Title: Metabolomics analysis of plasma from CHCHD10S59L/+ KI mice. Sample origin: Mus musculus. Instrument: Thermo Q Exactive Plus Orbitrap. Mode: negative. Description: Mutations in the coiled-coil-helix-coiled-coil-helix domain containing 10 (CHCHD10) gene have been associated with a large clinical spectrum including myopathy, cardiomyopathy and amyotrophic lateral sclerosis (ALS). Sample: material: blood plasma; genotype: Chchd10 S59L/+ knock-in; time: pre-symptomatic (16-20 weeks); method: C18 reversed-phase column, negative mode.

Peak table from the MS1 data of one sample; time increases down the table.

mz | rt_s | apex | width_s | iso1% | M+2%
278.864 | 99 | 1.5e5 | 5 | - | -
214.996 | 99 | 1.5e5 | 4 | - | -
347.031 | 100 | 4.3e5 | 5 | - | -
301.026 | 100 | 3.3e5 | 4 | - | -
257.948 | 100 | 2.3e5 | 6 | - | -
325.932 | 100 | 1.5e5 | 5 | - | -
130.086 | 100 | 5.4e5 | 6 | - | -
323.935 | 100 | 4.3e5 | 5 | - | -
235.919 | 100 | 4.1e5 | 5 | - | -
74.031 | 100 | 2.4e5 | 2 | - | -
646.029 | 100 | 2.1e5 | 4 | - | -
391.021 | 100 | 1.8e5 | 3 | - | -
432.968 | 100 | 1.5e5 | 23 | - | -
398.993 | 100 | 2.1e5 | 4 | - | -
326.972 | 100 | 1.9e5 | 6 | - | -
253.910 | 100 | 1.6e5 | 6 | - | -
186.040 | 100 | 1.6e5 | 11 | - | -
243.881 | 100 | 8.8e5 | 6 | - | -
236.969 | 100 | 6.0e5 | 6 | 9 | -
383.957 | 100 | 3.5e5 | 39 | 22 | -
275.866 | 100 | 2.2e5 | 6 | - | -
118.926 | 101 | 4.8e5 | 7 | - | -
632.961 | 101 | 1.9e5 | 5 | - | -
323.029 | 101 | 1.5e5 | 3 | - | -
251.913 | 101 | 4.6e5 | 7 | - | -
200.971 | 101 | 2.9e5 | 7 | - | -
175.024 | 101 | 4.5e5 | 5 | - | -
155.865 | 101 | 1.9e5 | 8 | - | -
157.013 | 101 | 1.8e5 | 4 | - | -
185.006 | 101 | 1.7e5 | 7 | - | -
245.878 | 101 | 1.5e5 | 7 | - | -
368.010 | 102 | 8.9e5 | 31 | - | -
259.963 | 102 | 3.7e5 | 7 | - | -
160.061 | 102 | 2.4e5 | 5 | - | -
233.947 | 102 | 6.5e5 | 10 | - | -
185.056 | 102 | 6.3e5 | 7 | - | -
160.841 | 102 | 1.7e5 | 4 | - | -
153.868 | 103 | 3.1e5 | 15 | - | -
114.933 | 104 | 7.0e5 | 4 | - | -
371.001 | 104 | 4.7e5 | 28 | - | -
